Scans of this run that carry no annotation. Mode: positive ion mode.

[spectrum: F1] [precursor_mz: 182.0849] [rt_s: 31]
mz	Abundance
136.0770	68
134.0626	45
123.0449	168
119.0506	163
107.0509	292
95.0507	230
91.0548	999
77.0396	102

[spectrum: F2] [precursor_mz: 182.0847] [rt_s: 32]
mz	Abundance
136.0766	53
123.0445	54
119.0499	209
107.0506	227
95.0500	266
92.0592	80
91.0551	999
77.0399	158
72.9383	44
65.0398	126

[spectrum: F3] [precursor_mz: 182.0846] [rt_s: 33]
mz	Abundance
136.0779	78
123.0443	100
119.0499	128
107.0499	279
95.0499	245
91.0551	999
77.0396	119
65.0391	133

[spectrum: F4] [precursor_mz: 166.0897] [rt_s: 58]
mz	Abundance
120.0817	347
105.0461	46
104.0586	142
103.0555	999
102.0468	50
95.0502	117
93.0702	75
91.0555	212
84.9605	176
79.0548	109
77.0397	208

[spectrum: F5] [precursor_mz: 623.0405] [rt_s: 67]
mz	Abundance
623.0315	999
558.0187	265
541.0100	103
540.0068	788
477.9897	261
475.9938	149
457.9847	39
455.9890	123
415.9731	104
413.9785	89
393.9704	109
351.9621	53
331.9541	50

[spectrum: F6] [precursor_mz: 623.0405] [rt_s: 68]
mz	Abundance
623.0316	999
558.0173	232
541.0099	110
540.0065	749
478.9855	43
477.9904	301
475.9941	137
457.9837	52
455.9872	152
415.9744	96
413.9767	96
393.9717	143
351.9609	54
331.9553	68
289.9451	46

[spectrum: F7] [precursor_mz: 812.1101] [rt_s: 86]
mz	Abundance
644.0087	159
192.0817	193
191.0807	999

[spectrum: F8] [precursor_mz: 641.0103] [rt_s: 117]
mz	Abundance
602.0212	999
290.4815	486
158.9663	380

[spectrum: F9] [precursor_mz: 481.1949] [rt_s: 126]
mz	Abundance
481.1916	999
463.1735	97
421.1644	103
414.8744	54
307.0635	72
283.0519	53

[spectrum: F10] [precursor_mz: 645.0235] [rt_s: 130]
mz	Abundance
643.2460	999
643.1665	117
622.0288	85
603.0206	87
602.0251	75
558.1593	79
422.5195	82

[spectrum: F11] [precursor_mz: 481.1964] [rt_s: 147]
mz	Abundance
479.4328	124
463.1790	706
423.1537	139
422.1745	242
421.1700	999
361.1447	414
323.1339	150
311.1587	126
301.1265	682
274.9467	137
221.0560	159
178.0838	126
123.0499	144

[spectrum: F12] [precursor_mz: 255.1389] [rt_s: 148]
mz	Abundance
175.1250	534
165.0057	60
164.1046	189
159.0932	86
158.0969	145
149.1149	73
148.1129	999
148.0802	63
147.0933	135
146.0970	199
134.0969	143
133.0885	229
132.0808	307
131.0708	79
121.0769	58
120.0805	86
119.0707	107
118.0659	90
108.0796	75
107.0861	54
106.0680	67
105.0723	59
94.0660	115
84.9622	104
84.0811	175
82.0658	132
80.0490	81
67.0458	80

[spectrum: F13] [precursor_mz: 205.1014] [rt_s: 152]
mz	Abundance
170.0586	46
159.0939	42
146.0603	224
144.0802	227
143.0734	490
142.0661	216
132.0829	277
131.0677	71
130.0652	287
119.0653	121
118.0655	999
117.0591	406
116.0589	68
115.0560	472
103.0566	68
91.0552	270
84.9595	42

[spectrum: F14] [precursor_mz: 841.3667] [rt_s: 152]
mz	Abundance
644.0017	69
280.1440	52
279.1383	152
222.1076	97
221.1023	503
204.1037	60
203.0923	999
185.0834	386
155.0705	202
145.0527	127
144.0735	151
143.0712	876
117.0559	89
113.0610	207
103.0383	55
97.0314	83

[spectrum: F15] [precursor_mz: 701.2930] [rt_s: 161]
mz	Abundance
701.2852	999
698.8763	27
685.9770	26
644.0105	151
501.5244	28
462.0316	28
390.1335	26
259.1375	28
80.9475	37

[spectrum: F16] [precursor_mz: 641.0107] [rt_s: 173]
mz	Abundance
638.3080	246
622.0266	250
602.0259	999
555.3027	285
527.2026	226
494.1601	230
453.2278	230
441.1905	246
279.1469	270
221.0999	500
218.1081	278
203.0932	301
144.0750	270
143.0728	531

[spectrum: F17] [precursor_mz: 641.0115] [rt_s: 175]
mz	Abundance
639.2782	300
637.8359	239
622.0301	362
602.0308	691
564.8964	246
432.4791	239
243.1210	243
222.1107	235
203.0915	271
185.0833	311
143.0713	999

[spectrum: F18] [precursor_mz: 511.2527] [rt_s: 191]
mz	Abundance
508.2278	75
495.1283	61
493.1953	57
465.2076	42
465.1667	44
419.1819	56
418.2164	47
373.1583	45
350.1705	73
340.1896	45
334.1790	45
332.1242	58
322.1869	45
316.1445	65
271.2640	67
252.1369	57
209.0922	104
201.1240	75
188.1108	93
187.1085	999
159.0753	42
136.0751	47
86.0976	61
70.0658	96

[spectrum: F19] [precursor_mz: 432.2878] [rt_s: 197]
mz	Abundance
387.1237	601
248.9239	398
195.0962	531
175.1203	538
173.1312	761
160.1128	559
133.0862	489
120.0811	831
89.0611	999

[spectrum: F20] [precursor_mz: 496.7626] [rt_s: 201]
mz	Abundance
488.2488	216
411.2264	131
369.0237	163
342.2046	142
305.1588	235
287.1498	365
276.1247	134
263.1347	151
261.1364	287
250.9397	119
227.1758	215
200.1838	208
199.1803	999
199.1450	176
199.1058	173
177.1101	166
175.0969	169
166.0888	194
155.0724	365
137.0597	149
136.0739	136
133.0863	731
131.0722	124
111.0451	287
99.0455	245
89.0598	319
87.0445	253
86.0973	518

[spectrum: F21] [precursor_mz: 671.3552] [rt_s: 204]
mz	Abundance
671.3474	999
657.2802	19
540.0008	17
229.1171	17
214.1089	18

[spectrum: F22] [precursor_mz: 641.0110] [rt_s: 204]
mz	Abundance
641.0026	501
622.0456	406
602.0172	999
575.3007	228
532.7897	262
454.0214	254

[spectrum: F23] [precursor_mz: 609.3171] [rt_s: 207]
mz	Abundance
609.3106	999
492.1183	37
380.1876	33
303.1741	44
292.0742	32
213.1295	35
212.1079	46
169.1008	36
157.1335	40
120.0811	37

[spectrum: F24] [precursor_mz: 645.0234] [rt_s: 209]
mz	Abundance
645.0181	53
643.3495	999

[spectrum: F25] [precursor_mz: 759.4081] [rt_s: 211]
mz	Abundance
759.3986	999
686.4304	8
644.0027	15
622.0247	8
473.2892	8
140.0696	14

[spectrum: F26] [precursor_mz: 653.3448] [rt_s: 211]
mz	Abundance
653.3375	999
622.0452	31
556.2256	25
180.1104	32

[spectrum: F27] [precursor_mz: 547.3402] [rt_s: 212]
mz	Abundance
475.2018	51
462.1517	58
443.1129	58
423.1071	50
404.1009	104
403.0951	293
385.0948	52
351.1522	65
335.1923	50
285.1676	58
245.0751	66
182.0826	72
177.1127	156
143.1180	62
134.0900	73
133.0867	703
131.0718	81
116.0740	66
89.0609	999
87.0439	67
73.0667	80

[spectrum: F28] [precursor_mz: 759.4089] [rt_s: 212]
mz	Abundance
759.3995	999
622.0300	14
610.6113	12
588.6370	12
140.0683	32

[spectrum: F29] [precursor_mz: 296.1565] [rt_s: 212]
mz	Abundance
293.1438	538
270.0774	447
267.1493	477
250.9404	560
238.1688	477
223.0294	999
205.0228	613
194.9549	704
180.1004	484
128.0038	462

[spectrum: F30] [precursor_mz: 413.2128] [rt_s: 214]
mz	Abundance
413.2078	999
411.7038	149
410.6995	713
410.1984	476
389.1865	114
271.0888	132
186.9174	102
182.0808	155
180.0995	137
133.0854	125
128.0742	104
110.0709	116

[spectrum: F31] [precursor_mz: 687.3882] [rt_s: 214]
mz	Abundance
570.3211	983
295.1386	999

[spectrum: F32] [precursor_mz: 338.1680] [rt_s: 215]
mz	Abundance
335.6563	999
331.2154	324
312.9116	401
291.1363	292
250.0855	211
250.0227	248
202.0370	222
194.0737	303
86.0977	230
84.0807	241

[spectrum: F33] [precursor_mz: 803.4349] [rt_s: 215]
mz	Abundance
803.4235	999
622.0128	7
254.1120	7

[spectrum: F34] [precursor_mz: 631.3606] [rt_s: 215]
mz	Abundance
629.3096	414
543.1489	49
456.7950	44
351.0062	48
331.1828	75
307.1344	44
287.1516	94
243.1251	67
217.1096	54
213.1315	51
195.1248	57
185.0620	44
178.1167	52
177.1135	160
175.0944	52
173.0797	69
156.0771	57
155.0730	189
151.0964	62
134.0902	56
133.0876	999
131.0706	99
125.0591	116
111.0450	240
99.0453	187
90.0642	54
89.0603	505
87.0437	71

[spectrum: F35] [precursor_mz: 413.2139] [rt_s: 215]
mz	Abundance
413.2086	999
411.7032	84
411.1987	223
411.1646	82
410.7021	489
410.2003	648
310.9573	71
207.1197	84
181.1094	74
180.1028	132
148.1085	115
114.0591	117
84.0807	128

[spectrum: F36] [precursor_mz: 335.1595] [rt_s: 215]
mz	Abundance
335.1573	999
333.1506	114
330.9271	55
313.1439	195
310.9325	92
303.1508	56
302.1272	57
291.1296	140
278.1069	57
277.0930	149
269.1217	56
251.0742	54
247.1060	91
238.1007	162
233.0721	97
216.1114	63
206.0924	59
204.0828	78
183.0774	64
181.1032	62
166.0611	91
161.0699	102
152.0625	57
133.0861	66
126.0939	96
116.0710	76
111.0443	89
69.0341	62

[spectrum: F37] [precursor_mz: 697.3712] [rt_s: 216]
mz	Abundance
695.3624	999
695.2886	79
457.2365	91
316.9666	60
294.1903	74
293.1903	130
242.1141	79
222.1145	93
129.1034	78

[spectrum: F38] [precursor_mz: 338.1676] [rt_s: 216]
mz	Abundance
338.1653	999
336.2210	223
330.9407	176
305.1588	173
295.2004	205
274.0781	179
214.1086	243
181.1100	252
180.1002	612
168.1029	337
129.0534	170
124.0779	202
100.0779	170
99.0571	173
86.0970	357
84.9591	196
84.0808	284

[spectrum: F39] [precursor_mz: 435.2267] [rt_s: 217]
mz	Abundance
433.7081	68
433.2111	403
432.7156	842
432.2101	999
431.1955	94
410.6949	202
410.2127	104
398.4293	84
389.1790	78
314.1297	77
301.1245	74
287.1430	122
258.9632	68
243.1272	146
241.1268	72
239.1501	88
201.1039	97
180.1018	79
136.0768	126
133.0844	68
126.0569	72
124.0546	95
120.0814	121
111.0453	80
110.0681	86
89.0600	127
72.0820	98

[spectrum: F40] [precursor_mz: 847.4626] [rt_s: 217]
mz	Abundance
847.4501	999
622.0322	11
226.9576	8
199.1020	8

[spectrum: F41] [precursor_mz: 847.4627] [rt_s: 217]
mz	Abundance
847.4510	999
845.4335	6
845.3754	6
826.4678	5
786.3065	5
712.7881	8
445.3726	5
225.1335	5

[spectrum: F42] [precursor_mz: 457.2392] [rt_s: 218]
mz	Abundance
457.2328	999
455.3167	37
455.2333	112
455.1700	48
454.7273	136
454.2274	217
432.2124	43
414.2216	36
393.2076	51
364.8696	37
311.1750	43
245.1845	49
235.1848	42
229.1579	51
228.1371	81
180.1066	82
138.0708	37
136.0782	38
129.0516	44
123.0520	39
86.0969	102

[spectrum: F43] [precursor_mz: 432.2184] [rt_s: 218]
mz	Abundance
432.2123	999
410.2000	70
401.1925	44
391.8522	29
350.1855	34
327.0682	31
207.1130	39
194.1163	35
187.1106	27
169.1047	31
159.0915	33
121.0874	29
120.0845	34
89.0635	41

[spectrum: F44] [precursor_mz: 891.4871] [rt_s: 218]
mz	Abundance
891.4771	999
764.6876	47

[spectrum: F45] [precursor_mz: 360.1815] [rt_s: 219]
mz	Abundance
360.1776	999
358.1624	45
357.6692	77
357.1723	41
335.6552	33
303.1384	26
299.1864	26
289.1123	30
282.1279	20
272.1311	30
255.2603	21
165.0722	21
150.0938	26
136.0719	26
99.0434	39
89.0611	34
86.0967	20
81.0343	26

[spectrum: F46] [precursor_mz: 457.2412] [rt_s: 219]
mz	Abundance
457.2350	999
455.7317	32
455.2242	72
454.7278	106
454.2244	280
435.2079	13
432.7133	14
432.2155	35
423.1937	14
345.1537	17
335.1468	14
305.1577	16
283.1451	15
267.1207	19
243.1244	19
231.1771	18
217.1066	16
215.1168	21
180.1044	15
162.1156	16
155.0690	18
151.0992	16
148.0686	15
133.0865	28
129.1037	26
89.0612	83

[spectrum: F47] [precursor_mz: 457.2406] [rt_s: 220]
mz	Abundance
457.2338	999
455.7260	34
455.2370	41
454.7252	251
454.2267	358
454.1710	18
433.2097	15
432.7081	15
349.1850	17
287.1488	15
133.0863	30
111.0442	28
89.0605	37

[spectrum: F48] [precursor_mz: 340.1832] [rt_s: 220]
mz	Abundance
338.1667	961
337.6748	954
209.1186	439
195.0967	431
181.1073	515
180.1035	923
173.8882	477
166.0983	674
150.0935	439
129.1034	484
126.0927	999
120.0849	704
99.0466	787
95.0650	545
86.0966	530

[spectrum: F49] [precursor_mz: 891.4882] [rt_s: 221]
mz	Abundance
891.4772	999
792.6209	10

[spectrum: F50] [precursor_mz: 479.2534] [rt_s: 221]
mz	Abundance
477.2388	261
476.7387	999
476.2395	801
460.3000	118
454.7390	167
405.1730	125
389.1916	198
308.1682	125
261.1271	151
251.0755	149
243.1225	127
201.1252	129
190.0569	178
180.1021	223
176.0736	121
133.0854	241
124.0395	116
110.0745	143
89.0604	188

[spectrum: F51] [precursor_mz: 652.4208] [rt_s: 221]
mz	Abundance
636.3771	278
622.0271	306
504.9440	311
298.2083	382
200.9708	297
177.1147	707
133.0874	999
89.0614	344

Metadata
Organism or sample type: Homo sapiens
Mass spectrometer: maXis
Preparation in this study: Fecal extracts analysed by C18 reversed-phase UHPLC coupled to a high-resolution Q-Exactive mass spectrometer.
Sample: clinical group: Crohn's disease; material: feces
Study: IBD Severity Part 2 Human Samples
MassIVE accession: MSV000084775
